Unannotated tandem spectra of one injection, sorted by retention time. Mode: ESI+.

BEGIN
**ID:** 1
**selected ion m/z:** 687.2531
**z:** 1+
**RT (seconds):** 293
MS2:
- 89.0609 (1%)
- 103.0769 (1%)
- 111.0443 (2%)
- 149.0729 (1%)
- 155.0702 (6%)
- 156.0755 (1%)
- 173.0809 (3%)
- 193.0993 (1%)
- 217.1071 (3%)
- 219.0763 (2%)
- 261.1365 (1%)
- 687.2619 (100%)
END

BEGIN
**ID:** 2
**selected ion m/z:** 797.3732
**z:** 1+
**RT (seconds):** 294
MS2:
- 83.0496 (8%)
- 111.0442 (24%)
- 149.0708 (11%)
- 155.0701 (100%)
- 156.0734 (8%)
- 173.0807 (22%)
- 175.0500 (8%)
- 193.0969 (18%)
- 213.1019 (11%)
- 217.1068 (20%)
- 231.1125 (20%)
- 241.0968 (8%)
- 259.1073 (60%)
- 260.1105 (10%)
- 303.1334 (16%)
- 365.1700 (8%)
- 475.2062 (7%)
- 797.3694 (10%)
END

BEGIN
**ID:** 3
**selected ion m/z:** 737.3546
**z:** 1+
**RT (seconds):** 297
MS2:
- 83.0496 (7%)
- 89.0601 (5%)
- 111.0442 (15%)
- 127.0754 (5%)
- 129.0547 (5%)
- 155.0701 (100%)
- 156.0735 (9%)
- 173.0807 (28%)
- 199.0963 (3%)
- 217.1068 (26%)
- 218.1101 (3%)
- 261.1328 (5%)
- 389.1799 (4%)
- 433.2062 (5%)
- 737.3587 (3%)
END

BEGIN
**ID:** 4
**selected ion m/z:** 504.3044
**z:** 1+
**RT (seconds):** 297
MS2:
- 95.0163 (3%)
- 103.0757 (100%)
- 104.0790 (6%)
- 115.0755 (3%)
- 147.0471 (7%)
- 147.1015 (24%)
- 159.1015 (3%)
- 181.0710 (7%)
- 191.0732 (5%)
- 207.0866 (12%)
- 251.1126 (8%)
END

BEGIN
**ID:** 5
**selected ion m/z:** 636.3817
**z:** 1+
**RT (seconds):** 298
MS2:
- 87.0445 (3%)
- 89.0601 (4%)
- 95.0162 (5%)
- 103.0756 (100%)
- 104.0789 (6%)
- 115.0755 (4%)
- 117.0911 (3%)
- 147.0471 (15%)
- 147.1014 (26%)
- 159.1014 (4%)
- 181.0709 (4%)
- 191.0730 (6%)
- 207.0865 (6%)
- 235.0993 (3%)
- 251.1124 (5%)
END

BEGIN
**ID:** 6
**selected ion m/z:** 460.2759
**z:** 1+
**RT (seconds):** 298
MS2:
- 103.0757 (100%)
- 104.0790 (6%)
- 135.0471 (6%)
- 147.0471 (6%)
- 147.1014 (39%)
- 148.1047 (3%)
- 163.0601 (3%)
- 181.0709 (9%)
- 207.0865 (21%)
- 208.0876 (4%)
- 251.1126 (7%)
- 263.1127 (4%)
END

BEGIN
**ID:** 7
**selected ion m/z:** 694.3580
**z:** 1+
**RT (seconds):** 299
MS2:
- 83.0496 (6%)
- 111.0443 (18%)
- 127.0753 (4%)
- 129.0547 (4%)
- 155.0701 (100%)
- 156.0735 (12%)
- 173.0807 (27%)
- 174.0839 (4%)
- 199.0962 (3%)
- 217.1068 (29%)
- 218.1102 (4%)
- 261.1331 (7%)
- 389.1797 (4%)
- 433.2067 (5%)
- 649.3057 (17%)
- 650.3106 (4%)
END

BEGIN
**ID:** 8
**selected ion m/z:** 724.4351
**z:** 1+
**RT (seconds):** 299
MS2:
- 87.0445 (5%)
- 89.0602 (7%)
- 95.0163 (4%)
- 103.0757 (100%)
- 104.0790 (5%)
- 115.0754 (4%)
- 117.0911 (5%)
- 133.0859 (4%)
- 147.0470 (13%)
- 147.1014 (28%)
- 155.0701 (11%)
- 159.1014 (5%)
- 191.0731 (6%)
- 207.0864 (5%)
- 217.1068 (4%)
- 251.1125 (4%)
- 344.1299 (7%)
- 401.1451 (4%)
END

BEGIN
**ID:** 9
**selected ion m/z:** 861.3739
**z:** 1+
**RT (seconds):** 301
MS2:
- 107.0705 (8%)
- 111.0443 (24%)
- 149.0709 (38%)
- 155.0702 (100%)
- 156.0735 (9%)
- 158.1173 (8%)
- 173.0809 (26%)
- 175.0501 (9%)
- 175.0864 (9%)
- 193.0971 (29%)
- 213.1015 (10%)
- 217.1069 (42%)
- 219.0763 (43%)
- 259.1074 (34%)
- 261.1336 (8%)
- 323.1139 (8%)
- 365.1704 (26%)
- 433.2068 (20%)
END

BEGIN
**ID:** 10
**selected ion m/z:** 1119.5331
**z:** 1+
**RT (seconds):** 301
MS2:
- 83.0496 (7%)
- 111.0442 (19%)
- 129.0546 (5%)
- 149.0709 (11%)
- 155.0701 (100%)
- 156.0735 (8%)
- 173.0807 (27%)
- 175.0502 (5%)
- 175.0868 (5%)
- 193.0970 (20%)
- 213.1020 (8%)
- 217.1068 (30%)
- 231.1125 (8%)
- 259.1074 (32%)
- 261.1331 (8%)
- 303.1334 (7%)
- 365.1701 (12%)
- 433.2063 (12%)
END

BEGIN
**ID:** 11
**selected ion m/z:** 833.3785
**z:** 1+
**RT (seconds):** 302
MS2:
- 83.0496 (10%)
- 101.0600 (6%)
- 111.0443 (44%)
- 123.0806 (4%)
- 127.0754 (4%)
- 129.0546 (17%)
- 147.0649 (4%)
- 155.0701 (100%)
- 156.0735 (9%)
- 173.0807 (42%)
- 174.0844 (4%)
- 175.0747 (5%)
- 217.1068 (35%)
- 218.1100 (4%)
- 229.1067 (12%)
- 389.1802 (7%)
- 433.2064 (9%)
- 833.3763 (42%)
END

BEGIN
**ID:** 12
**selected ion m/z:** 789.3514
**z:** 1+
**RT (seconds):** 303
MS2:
- 83.0504 (2%)
- 89.0609 (1%)
- 103.0768 (2%)
- 111.0443 (8%)
- 114.0928 (2%)
- 129.0559 (3%)
- 141.1142 (2%)
- 149.0728 (2%)
- 155.0701 (20%)
- 156.0759 (3%)
- 173.0810 (9%)
- 217.1070 (7%)
- 219.0786 (1%)
- 229.1103 (3%)
- 302.0491 (1%)
- 389.1867 (2%)
- 401.1883 (2%)
- 789.3496 (100%)
END

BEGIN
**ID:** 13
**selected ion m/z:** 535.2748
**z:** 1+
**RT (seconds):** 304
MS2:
- 85.0653 (7%)
- 99.0444 (15%)
- 103.0757 (9%)
- 111.0443 (22%)
- 114.0915 (7%)
- 123.0806 (6%)
- 129.0548 (8%)
- 129.0910 (100%)
- 130.0943 (8%)
- 155.0701 (78%)
- 156.0736 (8%)
- 158.1174 (9%)
- 173.0807 (49%)
- 187.0963 (9%)
- 217.1068 (54%)
- 345.1904 (9%)
- 389.1798 (6%)
- 433.2061 (12%)
END

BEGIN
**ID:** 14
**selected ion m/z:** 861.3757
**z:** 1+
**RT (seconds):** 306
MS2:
- 107.0705 (7%)
- 111.0443 (23%)
- 149.0709 (34%)
- 155.0701 (100%)
- 156.0735 (9%)
- 173.0808 (25%)
- 175.0866 (8%)
- 193.0970 (30%)
- 217.1068 (32%)
- 219.0762 (43%)
- 231.1125 (7%)
- 241.0968 (9%)
- 259.1073 (29%)
- 281.1129 (6%)
- 303.1334 (8%)
- 365.1702 (28%)
- 366.1735 (7%)
- 433.2064 (12%)
END

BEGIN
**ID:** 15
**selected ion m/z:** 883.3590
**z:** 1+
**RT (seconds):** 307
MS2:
- 83.0503 (1%)
- 111.0442 (3%)
- 129.0556 (1%)
- 149.0726 (1%)
- 155.0701 (16%)
- 156.0753 (1%)
- 173.0809 (6%)
- 217.1069 (6%)
- 389.1861 (1%)
- 405.1656 (1%)
- 433.2057 (3%)
- 561.2654 (1%)
- 649.3202 (1%)
- 709.3165 (3%)
- 710.3268 (1%)
- 717.3003 (1%)
- 735.2940 (2%)
- 883.3568 (100%)
END

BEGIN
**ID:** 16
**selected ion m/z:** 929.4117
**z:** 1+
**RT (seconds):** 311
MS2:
- 83.0496 (7%)
- 107.0705 (4%)
- 111.0442 (20%)
- 127.0753 (4%)
- 129.0546 (4%)
- 155.0701 (100%)
- 156.0734 (9%)
- 173.0807 (30%)
- 217.1068 (35%)
- 218.1100 (4%)
- 219.0761 (45%)
- 220.0794 (6%)
- 261.1328 (7%)
- 263.1022 (4%)
- 281.1126 (5%)
- 389.1801 (5%)
- 433.2062 (14%)
- 649.3057 (5%)
END

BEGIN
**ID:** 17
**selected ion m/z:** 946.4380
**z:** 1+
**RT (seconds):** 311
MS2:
- 83.0496 (5%)
- 107.0705 (4%)
- 111.0442 (18%)
- 129.0546 (4%)
- 155.0701 (100%)
- 156.0735 (8%)
- 173.0807 (30%)
- 199.0963 (4%)
- 217.1068 (38%)
- 219.0761 (45%)
- 220.0794 (5%)
- 261.1329 (9%)
- 263.1022 (4%)
- 281.1127 (7%)
- 389.1801 (5%)
- 433.2064 (16%)
- 435.1740 (4%)
- 649.3060 (6%)
END

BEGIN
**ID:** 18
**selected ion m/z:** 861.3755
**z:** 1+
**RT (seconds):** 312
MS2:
- 107.0704 (8%)
- 111.0442 (27%)
- 149.0708 (40%)
- 155.0701 (100%)
- 156.0734 (8%)
- 173.0807 (29%)
- 175.0503 (8%)
- 175.0865 (10%)
- 193.0969 (33%)
- 213.1019 (9%)
- 217.1068 (42%)
- 219.0761 (46%)
- 241.0966 (7%)
- 259.1073 (42%)
- 261.1331 (8%)
- 323.1133 (9%)
- 365.1701 (28%)
- 433.2062 (17%)
END

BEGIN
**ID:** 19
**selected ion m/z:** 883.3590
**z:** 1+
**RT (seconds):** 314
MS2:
- 83.0503 (2%)
- 89.0609 (2%)
- 111.0443 (7%)
- 113.0611 (2%)
- 127.0766 (2%)
- 129.0559 (2%)
- 149.0711 (3%)
- 155.0701 (40%)
- 156.0752 (3%)
- 173.0809 (14%)
- 193.0996 (2%)
- 217.1068 (16%)
- 219.0762 (8%)
- 261.1335 (4%)
- 389.1812 (4%)
- 433.2067 (7%)
- 735.2995 (2%)
- 883.3569 (100%)
END

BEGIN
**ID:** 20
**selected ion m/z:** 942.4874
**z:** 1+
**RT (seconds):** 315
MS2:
- 87.0445 (9%)
- 111.0443 (20%)
- 115.0756 (6%)
- 129.0545 (10%)
- 143.0701 (8%)
- 155.0701 (100%)
- 156.0733 (7%)
- 161.0806 (11%)
- 173.0806 (27%)
- 187.0962 (33%)
- 217.1068 (35%)
- 249.1328 (6%)
- 261.1329 (9%)
- 389.1802 (7%)
- 403.1956 (11%)
- 433.2065 (31%)
- 434.2099 (7%)
- 649.3060 (13%)
END

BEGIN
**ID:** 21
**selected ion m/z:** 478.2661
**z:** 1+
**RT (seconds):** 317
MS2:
- 83.0497 (11%)
- 89.0603 (5%)
- 101.0601 (33%)
- 111.0443 (34%)
- 115.0757 (8%)
- 127.0754 (33%)
- 129.0547 (15%)
- 155.0702 (100%)
- 156.0734 (15%)
- 173.0809 (28%)
- 187.0970 (5%)
- 217.1068 (31%)
- 218.1107 (5%)
- 261.1333 (6%)
- 389.1784 (6%)
- 433.2066 (28%)
- 434.2150 (4%)
- 478.2671 (5%)
END

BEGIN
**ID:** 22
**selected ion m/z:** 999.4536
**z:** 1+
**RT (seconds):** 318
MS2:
- 83.0496 (10%)
- 111.0443 (39%)
- 129.0547 (14%)
- 149.0710 (14%)
- 155.0701 (100%)
- 156.0735 (9%)
- 173.0807 (45%)
- 175.0499 (9%)
- 185.0808 (11%)
- 193.0969 (23%)
- 213.1021 (13%)
- 217.1070 (31%)
- 231.1125 (13%)
- 241.0965 (9%)
- 259.1073 (39%)
- 365.1704 (18%)
- 401.1801 (24%)
- 433.2060 (8%)
END

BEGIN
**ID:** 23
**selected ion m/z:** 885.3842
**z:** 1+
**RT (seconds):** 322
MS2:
- 83.0497 (7%)
- 111.0442 (19%)
- 127.0754 (5%)
- 129.0546 (6%)
- 155.0701 (100%)
- 156.0735 (9%)
- 173.0807 (32%)
- 217.1068 (36%)
- 219.0761 (46%)
- 220.0793 (6%)
- 261.1329 (9%)
- 263.1023 (4%)
- 281.1125 (7%)
- 325.1389 (7%)
- 389.1802 (11%)
- 433.2062 (11%)
- 435.1742 (5%)
- 605.2791 (6%)
END

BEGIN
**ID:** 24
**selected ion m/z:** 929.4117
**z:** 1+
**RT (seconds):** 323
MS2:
- 83.0496 (7%)
- 107.0705 (5%)
- 111.0442 (21%)
- 127.0754 (4%)
- 155.0701 (100%)
- 156.0734 (8%)
- 173.0807 (28%)
- 217.1067 (36%)
- 219.0761 (48%)
- 220.0794 (6%)
- 261.1328 (8%)
- 263.1019 (4%)
- 281.1126 (7%)
- 325.1388 (5%)
- 389.1799 (5%)
- 433.2062 (17%)
- 435.1738 (5%)
- 649.3054 (5%)
END

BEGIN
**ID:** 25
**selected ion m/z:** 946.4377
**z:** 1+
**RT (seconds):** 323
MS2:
- 83.0496 (6%)
- 107.0705 (5%)
- 111.0442 (20%)
- 155.0701 (100%)
- 156.0735 (9%)
- 173.0807 (29%)
- 217.1068 (37%)
- 218.1102 (4%)
- 219.0761 (50%)
- 220.0794 (5%)
- 261.1328 (8%)
- 281.1126 (8%)
- 325.1389 (6%)
- 389.1801 (5%)
- 433.2064 (18%)
- 434.2094 (4%)
- 435.1737 (5%)
- 649.3063 (7%)
END

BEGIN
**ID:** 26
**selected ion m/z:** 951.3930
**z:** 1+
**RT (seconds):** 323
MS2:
- 155.0700 (2%)
- 173.0825 (1%)
- 217.1082 (1%)
- 219.0781 (1%)
- 759.3539 (1%)
- 777.3528 (1%)
- 907.4031 (2%)
- 908.4239 (1%)
- 951.3930 (100%)
END

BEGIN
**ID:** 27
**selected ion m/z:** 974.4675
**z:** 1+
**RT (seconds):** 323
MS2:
- 107.0705 (5%)
- 111.0442 (17%)
- 129.0547 (5%)
- 155.0701 (100%)
- 156.0735 (8%)
- 173.0807 (29%)
- 217.1068 (43%)
- 219.0761 (48%)
- 220.0794 (5%)
- 261.1326 (10%)
- 281.1127 (10%)
- 325.1389 (7%)
- 389.1799 (7%)
- 433.2062 (25%)
- 434.2093 (5%)
- 435.1738 (7%)
- 649.3056 (10%)
- 929.4081 (5%)
END

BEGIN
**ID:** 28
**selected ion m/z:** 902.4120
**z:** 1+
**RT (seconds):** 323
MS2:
- 83.0496 (6%)
- 111.0442 (17%)
- 129.0546 (5%)
- 155.0701 (100%)
- 156.0735 (8%)
- 173.0806 (34%)
- 193.0969 (5%)
- 217.1068 (37%)
- 219.0761 (40%)
- 220.0793 (5%)
- 259.1075 (6%)
- 261.1328 (11%)
- 281.1130 (5%)
- 325.1391 (5%)
- 389.1797 (11%)
- 433.2059 (14%)
- 435.1741 (5%)
- 605.2802 (6%)
END

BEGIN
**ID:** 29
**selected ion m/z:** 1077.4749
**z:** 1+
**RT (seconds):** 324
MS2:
- 83.0496 (6%)
- 111.0442 (22%)
- 149.0707 (30%)
- 155.0700 (100%)
- 156.0734 (8%)
- 173.0807 (25%)
- 175.0501 (8%)
- 175.0866 (7%)
- 193.0969 (24%)
- 213.1018 (11%)
- 217.1067 (30%)
- 219.0760 (32%)
- 231.1123 (6%)
- 241.0966 (7%)
- 259.1073 (30%)
- 323.1129 (6%)
- 365.1700 (15%)
- 433.2058 (8%)
END

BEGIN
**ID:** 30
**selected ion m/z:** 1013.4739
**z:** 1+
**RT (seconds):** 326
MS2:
- 83.0496 (8%)
- 111.0442 (22%)
- 129.0546 (6%)
- 149.0707 (11%)
- 155.0701 (100%)
- 156.0733 (9%)
- 173.0807 (22%)
- 175.0501 (6%)
- 193.0969 (14%)
- 213.1018 (8%)
- 217.1068 (19%)
- 231.1124 (14%)
- 241.0967 (7%)
- 251.0797 (8%)
- 259.1072 (39%)
- 260.1105 (7%)
- 303.1334 (12%)
- 361.1162 (10%)
END

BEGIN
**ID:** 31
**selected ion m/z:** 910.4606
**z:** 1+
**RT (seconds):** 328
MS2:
- 83.0496 (7%)
- 111.0442 (16%)
- 127.0754 (4%)
- 129.0546 (3%)
- 155.0701 (100%)
- 156.0735 (9%)
- 173.0806 (24%)
- 199.0962 (3%)
- 217.1067 (22%)
- 261.1329 (4%)
- 389.1797 (4%)
- 433.2062 (5%)
- 865.4048 (11%)
- 866.4079 (3%)
END

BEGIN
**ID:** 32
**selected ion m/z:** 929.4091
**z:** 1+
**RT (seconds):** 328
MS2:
- 83.0496 (7%)
- 107.0704 (4%)
- 111.0442 (19%)
- 127.0755 (5%)
- 129.0546 (5%)
- 155.0701 (100%)
- 156.0735 (13%)
- 173.0807 (27%)
- 217.1067 (35%)
- 218.1102 (4%)
- 219.0761 (38%)
- 261.1329 (7%)
- 281.1126 (6%)
- 325.1396 (4%)
- 389.1801 (5%)
- 433.2061 (16%)
- 434.2092 (4%)
- 649.3058 (5%)
END

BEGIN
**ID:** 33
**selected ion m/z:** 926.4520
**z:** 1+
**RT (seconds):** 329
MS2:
- 83.0497 (6%)
- 111.0443 (15%)
- 127.0753 (4%)
- 129.0546 (4%)
- 155.0701 (100%)
- 156.0735 (9%)
- 173.0807 (23%)
- 217.1068 (21%)
- 261.1330 (4%)
- 389.1800 (5%)
- 433.2063 (5%)
- 865.4056 (4%)
- 909.4316 (4%)
END

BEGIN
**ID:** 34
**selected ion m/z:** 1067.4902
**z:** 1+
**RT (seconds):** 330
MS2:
- 83.0496 (10%)
- 101.0601 (6%)
- 111.0443 (37%)
- 129.0546 (12%)
- 155.0701 (100%)
- 156.0735 (9%)
- 173.0807 (42%)
- 185.0807 (8%)
- 200.2370 (16%)
- 201.2404 (8%)
- 217.1068 (31%)
- 229.1068 (8%)
- 261.1329 (6%)
- 389.1801 (7%)
- 401.1801 (23%)
- 402.1834 (4%)
- 433.2065 (11%)
- 617.2796 (5%)
END

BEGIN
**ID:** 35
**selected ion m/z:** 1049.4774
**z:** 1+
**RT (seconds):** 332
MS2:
- 83.0496 (10%)
- 101.0601 (5%)
- 111.0442 (38%)
- 127.0754 (4%)
- 129.0546 (13%)
- 147.0804 (3%)
- 155.0701 (100%)
- 156.0733 (8%)
- 173.0806 (36%)
- 175.0775 (5%)
- 199.0965 (3%)
- 217.1067 (25%)
- 229.1066 (9%)
- 389.1795 (5%)
- 433.2057 (7%)
- 1049.4774 (4%)
END

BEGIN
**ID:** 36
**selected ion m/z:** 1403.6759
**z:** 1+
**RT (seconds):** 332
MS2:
- 83.0496 (8%)
- 111.0442 (15%)
- 127.0753 (5%)
- 129.0546 (5%)
- 155.0700 (100%)
- 156.0734 (7%)
- 173.0806 (24%)
- 217.1067 (25%)
- 261.1328 (10%)
- 389.1799 (5%)
- 433.2061 (13%)
- 477.2324 (4%)
- 649.3058 (6%)
END

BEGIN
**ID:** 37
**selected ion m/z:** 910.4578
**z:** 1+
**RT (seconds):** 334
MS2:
- 83.0497 (7%)
- 111.0442 (18%)
- 127.0754 (4%)
- 129.0547 (6%)
- 155.0701 (100%)
- 156.0735 (11%)
- 173.0807 (25%)
- 199.0966 (4%)
- 217.1068 (23%)
- 261.1332 (4%)
- 389.1803 (5%)
- 433.2063 (7%)
- 865.4050 (7%)
END

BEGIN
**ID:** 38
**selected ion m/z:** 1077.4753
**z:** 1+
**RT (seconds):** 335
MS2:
- 83.0497 (7%)
- 111.0442 (23%)
- 129.0546 (6%)
- 149.0708 (30%)
- 155.0701 (100%)
- 156.0735 (9%)
- 173.0807 (25%)
- 175.0866 (8%)
- 193.0970 (25%)
- 213.1019 (6%)
- 217.1068 (29%)
- 219.0761 (37%)
- 231.1125 (8%)
- 241.0968 (9%)
- 259.1073 (31%)
- 303.1334 (7%)
- 365.1702 (17%)
- 433.2062 (8%)
END

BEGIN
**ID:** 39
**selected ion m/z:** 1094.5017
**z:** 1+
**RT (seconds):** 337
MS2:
- 83.0497 (7%)
- 111.0443 (22%)
- 149.0708 (29%)
- 155.0701 (100%)
- 156.0735 (8%)
- 173.0808 (27%)
- 175.0865 (8%)
- 193.0970 (26%)
- 213.1020 (6%)
- 217.1069 (30%)
- 219.0762 (36%)
- 231.1126 (8%)
- 241.0966 (8%)
- 259.1074 (33%)
- 261.1333 (7%)
- 303.1334 (8%)
- 365.1704 (18%)
- 433.2065 (8%)
END

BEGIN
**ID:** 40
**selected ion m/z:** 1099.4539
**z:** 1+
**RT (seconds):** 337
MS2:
- 83.0505 (5%)
- 111.0456 (9%)
- 113.0613 (2%)
- 127.0761 (2%)
- 129.0558 (4%)
- 149.0724 (2%)
- 155.0701 (52%)
- 173.0808 (14%)
- 217.1104 (12%)
- 219.0759 (13%)
- 261.1368 (2%)
- 263.1044 (2%)
- 389.1867 (5%)
- 433.2103 (2%)
- 1099.4565 (100%)
END

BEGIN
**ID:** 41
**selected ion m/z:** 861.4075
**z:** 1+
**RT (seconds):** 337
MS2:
- 83.0503 (2%)
- 111.0444 (4%)
- 123.0917 (2%)
- 129.0560 (1%)
- 149.0708 (3%)
- 155.0701 (16%)
- 156.0755 (1%)
- 173.0807 (5%)
- 193.0999 (2%)
- 217.1067 (4%)
- 219.0759 (3%)
- 259.1071 (2%)
- 261.1367 (1%)
- 270.2887 (1%)
- 270.3151 (29%)
- 271.3184 (5%)
- 433.2083 (2%)
- 861.4077 (100%)
END

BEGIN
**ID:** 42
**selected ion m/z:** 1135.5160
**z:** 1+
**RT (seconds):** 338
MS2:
- 83.0503 (1%)
- 103.0763 (1%)
- 111.0453 (2%)
- 129.0553 (1%)
- 155.0702 (6%)
- 156.0748 (1%)
- 173.0829 (1%)
- 187.0988 (1%)
- 188.1017 (1%)
- 217.1092 (1%)
- 270.3150 (9%)
- 271.3229 (2%)
- 285.0144 (1%)
- 473.2079 (1%)
- 543.2502 (1%)
- 615.2736 (1%)
- 831.3772 (1%)
- 1135.5123 (100%)
END

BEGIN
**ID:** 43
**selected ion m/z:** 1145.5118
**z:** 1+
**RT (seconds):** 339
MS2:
- 83.0496 (7%)
- 111.0442 (17%)
- 127.0753 (4%)
- 129.0546 (5%)
- 155.0701 (100%)
- 156.0735 (8%)
- 173.0807 (27%)
- 199.0964 (4%)
- 217.1068 (33%)
- 219.0761 (38%)
- 220.0793 (4%)
- 261.1328 (7%)
- 263.1023 (4%)
- 281.1125 (3%)
- 389.1802 (5%)
- 433.2063 (12%)
- 435.1745 (4%)
- 649.3057 (4%)
END

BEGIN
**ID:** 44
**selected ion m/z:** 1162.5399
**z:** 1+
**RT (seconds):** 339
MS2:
- 83.0496 (7%)
- 111.0442 (19%)
- 127.0754 (4%)
- 129.0546 (4%)
- 155.0701 (100%)
- 156.0735 (8%)
- 173.0807 (26%)
- 217.1068 (31%)
- 219.0761 (37%)
- 220.0793 (4%)
- 261.1329 (7%)
- 263.1021 (4%)
- 281.1125 (4%)
- 325.1389 (3%)
- 389.1799 (5%)
- 433.2061 (12%)
- 435.1749 (4%)
- 649.3060 (5%)
END

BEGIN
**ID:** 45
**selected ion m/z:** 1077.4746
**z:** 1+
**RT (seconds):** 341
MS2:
- 111.0442 (22%)
- 149.0708 (34%)
- 155.0701 (100%)
- 156.0734 (8%)
- 173.0807 (28%)
- 175.0501 (7%)
- 175.0867 (7%)
- 193.0969 (26%)
- 213.1019 (8%)
- 217.1068 (33%)
- 219.0761 (34%)
- 231.1124 (9%)
- 259.1074 (37%)
- 261.1331 (7%)
- 303.1334 (7%)
- 323.1135 (10%)
- 365.1700 (19%)
- 433.2063 (11%)
END

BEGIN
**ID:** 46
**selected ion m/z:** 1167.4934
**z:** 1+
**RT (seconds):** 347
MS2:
- 83.0497 (2%)
- 111.0440 (2%)
- 127.0757 (1%)
- 155.0701 (12%)
- 156.0733 (3%)
- 157.0757 (2%)
- 173.0814 (3%)
- 217.1069 (3%)
- 218.1108 (1%)
- 219.0762 (3%)
- 220.0809 (1%)
- 593.7402 (1%)
- 594.2360 (1%)
- 759.3495 (1%)
- 993.4470 (1%)
- 1123.5155 (2%)
- 1124.5063 (2%)
- 1167.4930 (100%)
END

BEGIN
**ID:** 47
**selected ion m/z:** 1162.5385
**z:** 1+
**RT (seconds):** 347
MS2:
- 83.0496 (6%)
- 111.0442 (19%)
- 127.0753 (4%)
- 129.0546 (4%)
- 155.0700 (100%)
- 156.0734 (8%)
- 173.0807 (26%)
- 217.1068 (32%)
- 219.0761 (39%)
- 220.0793 (4%)
- 261.1329 (7%)
- 263.1024 (4%)
- 281.1125 (6%)
- 325.1386 (5%)
- 389.1800 (5%)
- 433.2063 (13%)
- 435.1738 (4%)
- 649.3051 (6%)
END

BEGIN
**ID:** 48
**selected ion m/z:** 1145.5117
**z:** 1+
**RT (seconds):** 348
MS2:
- 83.0496 (7%)
- 111.0442 (19%)
- 127.0753 (5%)
- 129.0545 (4%)
- 155.0700 (100%)
- 156.0734 (8%)
- 173.0806 (25%)
- 217.1067 (31%)
- 219.0760 (39%)
- 220.0792 (5%)
- 261.1326 (6%)
- 263.1022 (4%)
- 281.1126 (5%)
- 325.1386 (5%)
- 389.1799 (5%)
- 433.2061 (12%)
- 435.1740 (4%)
- 649.3055 (5%)
END

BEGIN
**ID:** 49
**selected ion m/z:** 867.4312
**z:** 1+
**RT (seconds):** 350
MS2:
- 83.0496 (8%)
- 101.0600 (4%)
- 111.0442 (23%)
- 127.0753 (4%)
- 129.0546 (9%)
- 155.0701 (100%)
- 156.0735 (18%)
- 173.0807 (35%)
- 174.0840 (6%)
- 199.0964 (3%)
- 217.1068 (25%)
- 218.1101 (6%)
- 389.1798 (6%)
- 433.2057 (5%)
- 849.4119 (5%)
- 850.4124 (5%)
END

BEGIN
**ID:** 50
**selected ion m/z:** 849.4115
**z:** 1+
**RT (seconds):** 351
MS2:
- 83.0497 (8%)
- 101.0600 (5%)
- 111.0443 (26%)
- 127.0753 (5%)
- 129.0546 (9%)
- 149.0708 (4%)
- 155.0701 (100%)
- 156.0734 (8%)
- 173.0807 (41%)
- 174.0841 (3%)
- 217.1068 (30%)
- 218.1103 (3%)
- 259.1077 (4%)
- 261.1327 (4%)
- 389.1799 (8%)
- 433.2064 (7%)
- 849.4156 (4%)
END

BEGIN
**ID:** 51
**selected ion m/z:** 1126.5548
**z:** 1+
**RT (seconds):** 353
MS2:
- 83.0496 (7%)
- 111.0442 (15%)
- 127.0754 (4%)
- 129.0546 (5%)
- 155.0701 (100%)
- 156.0734 (9%)
- 173.0807 (21%)
- 217.1067 (20%)
- 389.1801 (3%)
- 433.2064 (4%)
END

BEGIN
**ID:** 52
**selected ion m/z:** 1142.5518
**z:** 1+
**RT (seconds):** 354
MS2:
- 83.0497 (8%)
- 111.0442 (17%)
- 127.0754 (5%)
- 129.0546 (5%)
- 155.0701 (100%)
- 156.0735 (8%)
- 173.0807 (23%)
- 217.1068 (20%)
- 261.1326 (3%)
- 389.1804 (3%)
- 433.2066 (4%)
END

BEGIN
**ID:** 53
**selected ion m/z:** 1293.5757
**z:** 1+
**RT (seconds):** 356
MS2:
- 83.0496 (7%)
- 111.0443 (23%)
- 129.0547 (6%)
- 149.0708 (26%)
- 155.0701 (100%)
- 156.0734 (7%)
- 173.0807 (24%)
- 175.0870 (6%)
- 193.0970 (23%)
- 213.1021 (6%)
- 217.1068 (28%)
- 219.0762 (31%)
- 231.1125 (8%)
- 241.0968 (7%)
- 259.1074 (30%)
- 303.1337 (8%)
- 365.1702 (13%)
- 433.2061 (7%)
END

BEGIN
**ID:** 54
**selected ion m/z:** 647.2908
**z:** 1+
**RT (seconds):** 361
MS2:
- 83.0496 (8%)
- 103.0756 (9%)
- 111.0442 (19%)
- 127.0754 (5%)
- 129.0546 (5%)
- 155.0701 (100%)
- 156.0735 (11%)
- 173.0807 (24%)
- 217.1068 (25%)
- 218.1102 (4%)
- 389.1802 (4%)
END

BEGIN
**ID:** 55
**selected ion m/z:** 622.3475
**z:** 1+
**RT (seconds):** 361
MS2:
- 89.0601 (7%)
- 103.0757 (100%)
- 104.0790 (5%)
- 111.0442 (7%)
- 133.0858 (4%)
- 147.0470 (6%)
- 147.1014 (27%)
- 155.0701 (22%)
- 169.0345 (9%)
- 173.0808 (8%)
- 183.0502 (10%)
- 195.0502 (31%)
- 196.0508 (4%)
- 217.1067 (9%)
- 221.0657 (10%)
- 225.0425 (9%)
- 237.0789 (7%)
- 265.0914 (5%)
END

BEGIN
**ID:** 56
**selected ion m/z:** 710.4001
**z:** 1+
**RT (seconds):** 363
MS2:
- 89.0602 (12%)
- 95.0163 (5%)
- 103.0757 (100%)
- 104.0790 (5%)
- 111.0442 (6%)
- 133.0859 (8%)
- 147.0470 (14%)
- 147.1014 (28%)
- 155.0701 (24%)
- 173.0808 (7%)
- 191.0733 (5%)
- 217.1068 (8%)
- 219.0762 (4%)
- 225.0425 (6%)
- 237.0789 (10%)
- 255.0894 (6%)
- 341.2165 (6%)
- 397.2117 (13%)
END

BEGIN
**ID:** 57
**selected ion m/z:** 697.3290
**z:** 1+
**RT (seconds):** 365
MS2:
- 83.0497 (7%)
- 101.0600 (7%)
- 111.0442 (24%)
- 127.0754 (4%)
- 129.0546 (7%)
- 155.0701 (100%)
- 156.0734 (8%)
- 173.0807 (37%)
- 199.0963 (5%)
- 208.1015 (11%)
- 217.1068 (43%)
- 218.1101 (5%)
- 219.0762 (23%)
- 261.1328 (9%)
- 316.1511 (4%)
- 389.1800 (9%)
- 433.2063 (12%)
- 697.3295 (62%)
END

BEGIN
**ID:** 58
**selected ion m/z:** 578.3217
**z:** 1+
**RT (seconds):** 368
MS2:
- 87.0445 (4%)
- 89.0602 (5%)
- 95.0163 (4%)
- 103.0757 (100%)
- 104.0790 (5%)
- 115.0754 (3%)
- 147.0470 (7%)
- 147.1014 (26%)
- 155.0700 (8%)
- 191.0732 (4%)
- 217.1066 (3%)
- 225.0426 (4%)
- 237.0789 (19%)
- 238.0796 (5%)
- 249.0789 (4%)
- 255.0894 (8%)
- 281.1050 (7%)
- 285.0091 (4%)
END

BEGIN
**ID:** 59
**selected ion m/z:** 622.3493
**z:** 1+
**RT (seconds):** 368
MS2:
- 89.0601 (17%)
- 95.0163 (6%)
- 103.0757 (100%)
- 104.0802 (6%)
- 111.0443 (6%)
- 133.0859 (13%)
- 147.0471 (12%)
- 147.1014 (27%)
- 155.0701 (22%)
- 173.0806 (8%)
- 191.0733 (5%)
- 217.1070 (8%)
- 225.0425 (7%)
- 237.0790 (12%)
- 253.1641 (24%)
- 255.0895 (5%)
- 285.0092 (9%)
- 397.2115 (16%)
END

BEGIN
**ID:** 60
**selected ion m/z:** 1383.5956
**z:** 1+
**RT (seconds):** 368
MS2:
- 83.0503 (3%)
- 111.0448 (6%)
- 129.0556 (2%)
- 143.1618 (2%)
- 155.0703 (43%)
- 156.0757 (14%)
- 157.0762 (3%)
- 173.0830 (12%)
- 217.1100 (12%)
- 219.0799 (12%)
- 462.8632 (2%)
- 559.7278 (2%)
- 701.7886 (3%)
- 864.1597 (2%)
- 874.7844 (2%)
- 1063.0269 (3%)
- 1233.1233 (3%)
- 1383.5941 (100%)
END

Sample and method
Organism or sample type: Homo sapiens
Mass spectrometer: Q Exactive
Study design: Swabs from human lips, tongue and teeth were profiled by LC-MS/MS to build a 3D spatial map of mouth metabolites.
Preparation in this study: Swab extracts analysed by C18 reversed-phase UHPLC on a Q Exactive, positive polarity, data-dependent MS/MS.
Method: C18 RP-UHPLC, Q Exactive, positive mode
Material: mouth swab
Study: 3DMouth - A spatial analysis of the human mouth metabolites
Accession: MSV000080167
